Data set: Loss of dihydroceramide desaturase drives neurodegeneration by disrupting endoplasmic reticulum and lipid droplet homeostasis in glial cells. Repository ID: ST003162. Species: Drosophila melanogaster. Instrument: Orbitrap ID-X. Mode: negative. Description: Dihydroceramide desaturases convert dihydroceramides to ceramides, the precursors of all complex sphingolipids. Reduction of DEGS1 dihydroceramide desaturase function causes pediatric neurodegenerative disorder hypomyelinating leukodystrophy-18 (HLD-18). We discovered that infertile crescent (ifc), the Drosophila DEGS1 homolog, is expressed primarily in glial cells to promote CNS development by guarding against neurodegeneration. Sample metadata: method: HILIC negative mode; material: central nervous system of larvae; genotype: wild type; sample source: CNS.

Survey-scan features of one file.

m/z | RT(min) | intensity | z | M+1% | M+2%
117.019 | 4.03 | 5.5e3 | - | - | -
168.050 | 4.03 | 5.1e3 | 1 | 19 | -
94.013 | 4.03 | 5.0e3 | - | - | -
125.036 | 4.03 | 4.9e3 | - | - | -
105.046 | 4.03 | 3.9e3 | - | - | -
122.036 | 4.03 | 3.3e3 | - | - | -
115.040 | 4.03 | 3.2e3 | - | - | -
81.046 | 4.03 | 3.1e3 | - | - | -
123.056 | 4.03 | 2.9e3 | - | - | -
132.030 | 4.03 | 2.7e3 | - | - | -
248.080 | 4.03 | 2.3e3 | - | - | -
122.025 | 4.03 | 2.3e3 | - | - | -
139.938 | 4.03 | 2.0e3 | - | - | -
87.003 | 4.03 | 1.8e3 | - | - | -
96.985 | 4.06 | 2.4e3 | - | - | -
173.082 | 4.09 | 6.4e3 | - | - | -
118.041 | 4.09 | 4.9e3 | - | - | -
166.051 | 4.09 | 4.0e3 | - | - | -
181.014 | 4.09 | 3.4e3 | - | - | -
162.067 | 4.09 | 2.6e3 | - | - | -
71.014 | 4.09 | 2.5e3 | - | - | -
94.030 | 4.09 | 2.3e3 | - | - | -
116.927 | 4.12 | 3.6e3 | - | - | -
111.056 | 4.12 | 3.2e3 | - | - | -
99.926 | 4.12 | 3.1e3 | - | - | -
215.056 | 4.12 | 2.6e3 | - | - | -
115.076 | 4.12 | 2.5e3 | - | - | -
115.051 | 4.12 | 2.5e3 | - | - | -
74.991 | 4.12 | 2.2e3 | - | - | -
99.045 | 4.12 | 2.1e3 | - | - | -
129.038 | 4.12 | 2.1e3 | - | - | -
116.928 | 4.15 | 2.2e4 | - | - | -
179.056 | 4.15 | 6.7e3 | - | - | -
136.051 | 4.15 | 6.1e3 | - | - | -
110.025 | 4.15 | 4.6e3 | - | - | -
139.051 | 4.15 | 3.9e3 | - | - | -
158.047 | 4.15 | 2.3e3 | - | - | -
119.035 | 4.15 | 2.3e3 | - | - | -
111.009 | 4.15 | 2.3e3 | - | - | -
209.030 | 4.15 | 2.1e3 | - | - | -
157.052 | 4.19 | 1.4e4 | - | - | -
148.044 | 4.19 | 1.2e4 | - | - | -
154.026 | 4.19 | 5.2e3 | - | - | -
132.020 | 4.19 | 5.0e3 | - | - | -
137.035 | 4.19 | 4.7e3 | - | - | -
141.030 | 4.19 | 4.7e3 | - | - | -
148.051 | 4.19 | 4.1e3 | - | - | -
142.041 | 4.19 | 3.7e3 | - | - | -
245.115 | 4.19 | 3.5e3 | - | - | -
110.036 | 4.19 | 2.4e3 | - | - | -
237.092 | 4.19 | 2.4e3 | - | - | -
156.057 | 4.19 | 2.3e3 | - | - | -
96.985 | 4.19 | 2.0e3 | - | - | -
166.052 | 4.22 | 2.4e4 | 1 | 4 | 23
74.025 | 4.22 | 2.3e4 | - | - | -
147.030 | 4.22 | 1.7e4 | - | - | -
76.970 | 4.22 | 1.6e4 | - | - | -
283.259 | 4.22 | 1.2e4 | - | - | -
96.977 | 4.22 | 1.1e4 | - | - | -
172.958 | 4.22 | 1.1e4 | - | - | -
197.022 | 4.22 | 1.0e4 | - | - | -
132.929 | 4.22 | 7.7e3 | - | - | -
159.031 | 4.22 | 6.6e3 | - | - | -
133.041 | 4.22 | 6.3e3 | - | - | -
170.997 | 4.22 | 5.8e3 | - | - | -
336.899 | 4.22 | 5.6e3 | - | - | -
108.020 | 4.22 | 4.3e3 | - | - | -
171.139 | 4.22 | 3.7e3 | - | - | -
162.031 | 4.22 | 3.5e3 | - | - | -
91.040 | 4.22 | 3.4e3 | - | - | -
124.040 | 4.22 | 3.2e3 | - | - | -
136.040 | 4.22 | 3.0e3 | - | - | -
174.957 | 4.22 | 2.9e3 | - | - | -
147.028 | 4.22 | 2.7e3 | - | - | -
146.046 | 4.22 | 2.6e3 | - | - | -
135.056 | 4.22 | 2.4e3 | - | - | -
157.087 | 4.22 | 2.4e3 | - | - | -
159.066 | 4.22 | 2.4e3 | - | - | -
339.200 | 4.22 | 2.3e3 | - | - | -
165.030 | 4.22 | 2.2e3 | - | - | -
134.894 | 4.22 | 2.2e3 | - | - | -
221.155 | 4.22 | 2.0e3 | - | - | -
236.105 | 4.22 | 1.8e3 | - | - | -
172.051 | 4.22 | 1.7e3 | - | - | -
195.049 | 4.25 | 1.6e4 | 1 | 7 | -
83.024 | 4.25 | 1.1e4 | - | - | -
95.025 | 4.25 | 9.2e3 | - | - | -
169.098 | 4.25 | 7.1e3 | - | - | -
117.019 | 4.25 | 5.8e3 | - | - | -
125.036 | 4.25 | 5.5e3 | - | - | -
135.045 | 4.25 | 4.9e3 | - | - | -
130.051 | 4.25 | 4.0e3 | - | - | -
144.975 | 4.25 | 3.0e3 | - | - | -
134.036 | 4.25 | 2.8e3 | - | - | -
150.056 | 4.25 | 2.6e3 | - | - | -
122.025 | 4.25 | 2.3e3 | - | - | -
129.038 | 4.25 | 2.3e3 | - | - | -
96.960 | 4.25 | 2.0e3 | - | - | -
176.046 | 4.25 | 2.0e3 | - | - | -
168.020 | 4.25 | 1.9e3 | - | - | -
127.040 | 4.25 | 1.9e3 | - | - | -
206.047 | 4.25 | 1.7e3 | - | - | -
125.900 | 4.28 | 6.2e3 | - | - | -
299.025 | 4.28 | 3.2e3 | - | - | -
132.030 | 4.28 | 2.9e3 | - | - | -
129.092 | 4.28 | 2.5e3 | - | - | -
377.003 | 4.28 | 1.9e3 | - | - | -
127.015 | 4.28 | 1.8e3 | - | - | -
87.045 | 4.31 | 5.9e3 | - | - | -
133.041 | 4.31 | 5.5e3 | - | - | -
199.001 | 4.31 | 5.4e3 | - | - | -
243.063 | 4.31 | 3.7e3 | - | - | -
144.056 | 4.31 | 3.4e3 | - | - | -
103.004 | 4.31 | 3.1e3 | - | - | -
91.040 | 4.31 | 3.0e3 | - | - | -
127.051 | 4.31 | 3.0e3 | - | - | -
165.030 | 4.31 | 3.0e3 | - | - | -
127.897 | 4.31 | 2.9e3 | - | - | -
235.073 | 4.31 | 2.7e3 | - | - | -
145.051 | 4.31 | 2.2e3 | - | - | -
157.040 | 4.31 | 1.8e3 | - | - | -
154.947 | 4.34 | 1.1e4 | - | - | -
175.025 | 4.34 | 5.9e3 | - | - | -
101.024 | 4.34 | 4.7e3 | - | - | -
158.036 | 4.34 | 4.4e3 | - | - | -
174.017 | 4.34 | 4.3e3 | - | - | -
153.030 | 4.34 | 2.9e3 | - | - | -
131.046 | 4.34 | 2.4e3 | - | - | -
77.014 | 4.34 | 1.8e3 | - | - | -
68.014 | 4.37 | 2.1e4 | - | - | -
118.041 | 4.37 | 3.9e3 | - | - | -
99.926 | 4.37 | 3.3e3 | - | - | -
81.046 | 4.37 | 3.0e3 | - | - | -
98.967 | 4.37 | 3.0e3 | - | - | -
123.056 | 4.37 | 2.7e3 | - | - | -
87.003 | 4.37 | 2.1e3 | - | - | -
146.036 | 4.37 | 2.1e3 | - | - | -
92.033 | 4.37 | 2.1e3 | - | - | -
117.046 | 4.37 | 2.0e3 | - | - | -
105.936 | 4.37 | 1.9e3 | - | - | -
92.022 | 4.40 | 5.2e3 | - | - | -
168.050 | 4.40 | 5.0e3 | - | - | -
130.051 | 4.40 | 4.4e3 | - | - | -
129.056 | 4.40 | 4.4e3 | - | - | -
131.046 | 4.40 | 2.9e3 | - | - | -
110.036 | 4.40 | 2.8e3 | - | - | -
142.066 | 4.40 | 2.2e3 | - | - | -
100.040 | 4.40 | 2.1e3 | - | - | -
167.036 | 4.40 | 2.1e3 | - | - | -
134.061 | 4.40 | 1.9e3 | - | - | -
280.132 | 4.40 | 1.9e3 | - | - | -
108.045 | 4.40 | 1.8e3 | - | - | -
256.232 | 4.40 | 1.8e3 | - | - | -
141.030 | 4.43 | 5.4e3 | - | - | -
136.051 | 4.43 | 5.3e3 | - | - | -
116.050 | 4.43 | 4.8e3 | - | - | -
225.065 | 4.43 | 4.6e3 | - | - | -
108.020 | 4.43 | 4.1e3 | - | - | -
143.108 | 4.43 | 3.4e3 | - | - | -
156.041 | 4.43 | 3.4e3 | - | - | -
96.985 | 4.43 | 2.4e3 | - | - | -
160.025 | 4.43 | 2.4e3 | - | - | -
104.025 | 4.43 | 2.1e3 | - | - | -
99.045 | 4.43 | 2.1e3 | - | - | -
118.030 | 4.43 | 1.7e3 | - | - | -
142.051 | 4.47 | 4.4e3 | - | - | -
195.906 | 4.47 | 3.5e3 | - | - | -
132.056 | 4.47 | 3.4e3 | - | - | -
272.883 | 4.47 | 2.9e3 | - | - | -
136.040 | 4.47 | 2.5e3 | - | - | -
285.271 | 4.47 | 1.8e3 | - | - | -
194.906 | 4.50 | 2.2e4 | - | - | -
116.927 | 4.50 | 1.2e4 | - | - | -
99.926 | 4.50 | 9.1e3 | - | - | -
117.929 | 4.50 | 5.2e3 | - | - | -
134.894 | 4.50 | 2.4e3 | - | - | -
110.940 | 4.50 | 2.0e3 | - | - | -
176.046 | 4.53 | 1.9e3 | - | - | -
92.033 | 4.53 | 1.7e3 | - | - | -
116.070 | 4.56 | 1.0e4 | - | - | -
132.020 | 4.56 | 5.8e3 | - | - | -
137.035 | 4.56 | 4.6e3 | - | - | -
228.051 | 4.56 | 4.6e3 | - | - | -
144.056 | 4.56 | 4.3e3 | - | - | -
105.046 | 4.56 | 3.9e3 | - | - | -
85.004 | 4.56 | 3.9e3 | - | - | -
115.040 | 4.56 | 3.1e3 | - | - | -
136.040 | 4.56 | 2.9e3 | - | - | -
74.991 | 4.56 | 2.7e3 | - | - | -
185.082 | 4.56 | 2.1e3 | - | - | -
164.046 | 4.56 | 2.1e3 | - | - | -
201.077 | 4.56 | 2.0e3 | - | - | -
165.040 | 4.59 | 3.9e3 | - | - | -
115.003 | 4.59 | 3.7e3 | - | - | -
278.999 | 4.59 | 3.3e3 | - | - | -
321.050 | 4.59 | 3.1e3 | - | - | -
144.020 | 4.59 | 2.8e3 | - | - | -
155.036 | 4.59 | 2.1e3 | - | - | -
149.035 | 4.59 | 2.0e3 | - | - | -
77.014 | 4.59 | 1.9e3 | - | - | -
84.009 | 4.59 | 1.7e3 | - | - | -
174.017 | 4.62 | 2.1e4 | - | - | -
238.021 | 4.62 | 1.0e4 | - | - | -
199.170 | 4.62 | 4.2e3 | - | - | -
148.051 | 4.62 | 3.9e3 | - | - | -
129.055 | 4.62 | 3.5e3 | - | - | -
351.057 | 4.62 | 3.3e3 | - | - | -
110.940 | 4.62 | 3.0e3 | - | - | -
94.030 | 4.62 | 2.7e3 | - | - | -
108.045 | 4.62 | 2.1e3 | - | - | -
317.063 | 4.62 | 1.9e3 | - | - | -
74.991 | 4.62 | 1.9e3 | - | - | -
100.040 | 4.62 | 1.8e3 | - | - | -
144.066 | 4.62 | 1.8e3 | - | - | -
91.040 | 4.65 | 3.7e3 | - | - | -
73.029 | 4.65 | 3.3e3 | - | - | -
86.025 | 4.65 | 2.4e3 | - | - | -
197.007 | 4.65 | 1.7e3 | - | - | -
167.036 | 4.68 | 2.1e3 | - | - | -
154.942 | 4.68 | 1.8e3 | - | - | -
255.229 | 4.71 | 1.5e4 | - | - | -
137.940 | 4.71 | 6.0e3 | - | - | -
113.024 | 4.71 | 4.5e3 | - | - | -
136.943 | 4.71 | 4.1e3 | - | - | -
142.041 | 4.71 | 3.4e3 | - | - | -
164.071 | 4.71 | 3.2e3 | - | - | -
146.046 | 4.71 | 2.4e3 | - | - | -
96.985 | 4.71 | 2.4e3 | - | - | -
133.052 | 4.71 | 2.1e3 | - | - | -
96.960 | 4.71 | 2.0e3 | - | - | -
158.047 | 4.71 | 1.8e3 | - | - | -
112.984 | 4.74 | 7.5e3 | - | - | -
159.031 | 4.74 | 6.6e3 | - | - | -
109.041 | 4.74 | 5.3e3 | - | - | -
133.041 | 4.74 | 5.2e3 | - | - | -
155.046 | 4.74 | 4.8e3 | - | - | -
174.956 | 4.74 | 3.8e3 | - | - | -
137.035 | 4.74 | 3.7e3 | - | - | -
110.025 | 4.74 | 3.6e3 | - | - | -
101.061 | 4.74 | 3.1e3 | - | - | -
111.056 | 4.74 | 3.1e3 | - | - | -
253.087 | 4.74 | 3.0e3 | - | - | -
115.051 | 4.74 | 3.0e3 | - | - | -
211.084 | 4.74 | 2.9e3 | - | - | -
119.035 | 4.74 | 2.5e3 | - | - | -
165.040 | 4.74 | 2.1e3 | - | - | -
164.046 | 4.74 | 2.0e3 | - | - | -
135.045 | 4.78 | 5.7e3 | - | - | -
142.051 | 4.78 | 5.7e3 | - | - | -
144.056 | 4.78 | 4.4e3 | - | - | -
129.056 | 4.78 | 4.1e3 | - | - | -
212.835 | 4.78 | 2.8e3 | - | - | -
105.936 | 4.78 | 2.8e3 | - | - | -
110.940 | 4.78 | 2.2e3 | - | - | -
122.907 | 4.81 | 4.5e3 | - | - | -
215.033 | 4.81 | 3.9e3 | - | - | -
131.035 | 4.81 | 3.6e3 | - | - | -
242.052 | 4.84 | 1.8e4 | - | - | -
101.024 | 4.84 | 1.2e4 | - | - | -
143.035 | 4.84 | 1.1e4 | - | - | -
283.030 | 4.84 | 8.6e3 | - | - | -
361.007 | 4.84 | 8.5e3 | - | - | -
179.056 | 4.84 | 8.0e3 | - | - | -
113.024 | 4.84 | 7.8e3 | - | - | -
367.105 | 4.84 | 7.3e3 | - | - | -
71.014 | 4.84 | 6.7e3 | - | - | -
161.045 | 4.84 | 6.7e3 | - | - | -
92.021 | 4.84 | 4.8e3 | - | - | -
170.997 | 4.84 | 4.6e3 | - | - | -
81.046 | 4.84 | 4.4e3 | - | - | -
153.017 | 4.84 | 3.3e3 | - | - | -
139.051 | 4.84 | 3.0e3 | - | - | -
784.153 | 4.84 | 2.8e3 | - | - | -
93.035 | 4.84 | 2.8e3 | - | - | -
123.056 | 4.84 | 2.6e3 | - | - | -
98.967 | 4.84 | 2.6e3 | - | - | -
136.040 | 4.84 | 2.6e3 | - | - | -
99.045 | 4.84 | 2.3e3 | - | - | -
282.034 | 4.84 | 2.0e3 | - | - | -
122.024 | 4.84 | 2.0e3 | - | - | -
125.024 | 4.84 | 1.9e3 | - | - | -
178.062 | 4.84 | 1.8e3 | - | - | -
92.025 | 4.87 | 1.0e4 | - | - | -
141.030 | 4.87 | 5.3e3 | - | - | -
155.046 | 4.87 | 4.2e3 | - | - | -
117.019 | 4.87 | 4.0e3 | - | - | -
136.943 | 4.87 | 3.8e3 | - | - | -
157.036 | 4.87 | 3.2e3 | - | - | -
132.030 | 4.87 | 2.9e3 | - | - | -
187.097 | 4.87 | 2.5e3 | - | - | -
115.076 | 4.87 | 2.4e3 | - | - | -
185.082 | 4.87 | 2.4e3 | - | - | -
195.905 | 4.87 | 2.3e3 | - | - | -
129.092 | 4.87 | 2.2e3 | - | - | -
134.036 | 4.87 | 2.2e3 | - | - | -
74.991 | 4.87 | 2.1e3 | - | - | -
162.031 | 4.90 | 4.1e3 | - | - | -
124.040 | 4.90 | 2.9e3 | - | - | -
154.947 | 4.93 | 8.4e3 | - | - | -
160.025 | 4.93 | 2.6e3 | - | - | -
195.051 | 4.96 | 2.1e4 | 1 | 7 | -
283.259 | 4.96 | 9.2e3 | - | - | -
110.984 | 4.96 | 5.8e3 | - | - | -
156.041 | 4.96 | 3.3e3 | - | - | -
144.975 | 4.96 | 3.3e3 | - | - | -
282.085 | 4.96 | 2.8e3 | - | - | -
158.036 | 4.96 | 2.7e3 | - | - | -
94.030 | 4.96 | 2.7e3 | - | - | -
112.004 | 4.96 | 2.4e3 | - | - | -
146.046 | 4.96 | 2.0e3 | - | - | -
99.045 | 4.96 | 1.9e3 | - | - | -
299.025 | 4.96 | 1.9e3 | - | - | -
78.959 | 4.99 | 1.2e4 | - | - | -
99.926 | 4.99 | 7.0e3 | - | - | -
141.030 | 4.99 | 5.6e3 | - | - | -
125.035 | 4.99 | 4.9e3 | - | - | -
117.928 | 4.99 | 4.4e3 | - | - | -
172.063 | 4.99 | 4.0e3 | - | - | -
142.041 | 4.99 | 3.6e3 | - | - | -
195.906 | 4.99 | 3.5e3 | - | - | -
347.103 | 4.99 | 3.4e3 | - | - | -
115.051 | 4.99 | 2.6e3 | - | - | -
78.958 | 4.99 | 2.4e3 | - | - | -
109.942 | 4.99 | 2.2e3 | - | - | -
187.097 | 4.99 | 2.1e3 | - | - | -
103.015 | 4.99 | 2.1e3 | - | - | -
266.940 | 4.99 | 2.0e3 | - | - | -
180.078 | 4.99 | 1.9e3 | - | - | -
86.025 | 4.99 | 1.8e3 | - | - | -
259.094 | 5.03 | 5.1e3 | - | - | -
154.026 | 5.03 | 3.7e3 | - | - | -
148.051 | 5.03 | 3.6e3 | - | - | -
134.894 | 5.03 | 3.3e3 | - | - | -
112.040 | 5.03 | 3.2e3 | - | - | -
127.897 | 5.03 | 2.3e3 | - | - | -
134.061 | 5.03 | 1.8e3 | - | - | -
135.020 | 5.03 | 1.7e3 | - | - | -
89.024 | 5.06 | 2.3e4 | - | - | -
136.943 | 5.06 | 3.3e3 | - | - | -
144.056 | 5.06 | 3.3e3 | - | - | -
117.046 | 5.06 | 2.1e3 | - | - | -
133.040 | 5.09 | 4.3e3 | - | - | -
73.029 | 5.09 | 3.4e3 | - | - | -
81.046 | 5.09 | 3.2e3 | - | - | -
354.032 | 5.09 | 2.1e3 | - | - | -
440.873 | 5.09 | 2.1e3 | - | - | -
202.048 | 5.12 | 2.0e4 | - | - | -
391.155 | 5.12 | 7.3e3 | - | - | -
163.040 | 5.12 | 4.7e3 | - | - | -
119.050 | 5.12 | 4.6e3 | - | - | -
91.040 | 5.12 | 3.7e3 | - | - | -
383.122 | 5.12 | 3.6e3 | - | - | -
164.037 | 5.12 | 3.2e3 | - | - | -
96.960 | 5.12 | 2.0e3 | - | - | -
127.015 | 5.12 | 2.0e3 | - | - | -
157.052 | 5.15 | 1.3e4 | - | - | -
187.109 | 5.15 | 5.8e3 | - | - | -
135.045 | 5.15 | 4.9e3 | - | - | -
120.057 | 5.15 | 4.3e3 | - | - | -
110.025 | 5.15 | 3.7e3 | - | - | -
105.936 | 5.15 | 3.6e3 | - | - | -
127.051 | 5.15 | 3.3e3 | - | - | -
144.056 | 5.15 | 3.2e3 | - | - | -
164.071 | 5.15 | 2.9e3 | - | - | -
103.015 | 5.15 | 2.8e3 | - | - | -
105.046 | 5.15 | 2.7e3 | - | - | -
174.041 | 5.15 | 2.6e3 | - | - | -
156.041 | 5.15 | 2.6e3 | - | - | -
86.025 | 5.15 | 2.4e3 | - | - | -
115.051 | 5.15 | 2.4e3 | - | - | -
171.139 | 5.15 | 2.4e3 | - | - | -
87.003 | 5.15 | 1.9e3 | - | - | -
120.020 | 5.15 | 1.7e3 | - | - | -
174.956 | 5.18 | 3.8e3 | - | - | -
142.041 | 5.18 | 3.6e3 | - | - | -
136.040 | 5.18 | 2.8e3 | - | - | -
98.967 | 5.18 | 2.7e3 | - | - | -
122.025 | 5.18 | 2.1e3 | - | - | -
134.047 | 5.21 | 1.2e4 | - | - | -
164.039 | 5.21 | 1.1e4 | - | - | -
101.061 | 5.21 | 2.4e3 | - | - | -
167.036 | 5.21 | 2.4e3 | - | - | -
157.087 | 5.21 | 2.3e3 | - | - | -
135.056 | 5.21 | 2.3e3 | - | - | -
118.030 | 5.21 | 1.9e3 | - | - | -
181.072 | 5.24 | 1.2e4 | - | - | -
148.051 | 5.24 | 3.7e3 | - | - | -
158.036 | 5.24 | 3.5e3 | - | - | -
199.170 | 5.24 | 3.0e3 | - | - | -
187.097 | 5.24 | 2.4e3 | - | - | -
94.030 | 5.24 | 2.3e3 | - | - | -
99.045 | 5.24 | 1.9e3 | - | - | -
90.010 | 5.28 | 1.9e4 | - | - | -
283.259 | 5.28 | 9.2e3 | - | - | -
320.092 | 5.28 | 7.6e3 | - | - | -
136.051 | 5.28 | 5.5e3 | - | - | -
154.026 | 5.28 | 4.5e3 | - | - | -
129.055 | 5.28 | 3.7e3 | - | - | -
162.982 | 5.28 | 3.5e3 | - | - | -
108.020 | 5.28 | 3.1e3 | - | - | -
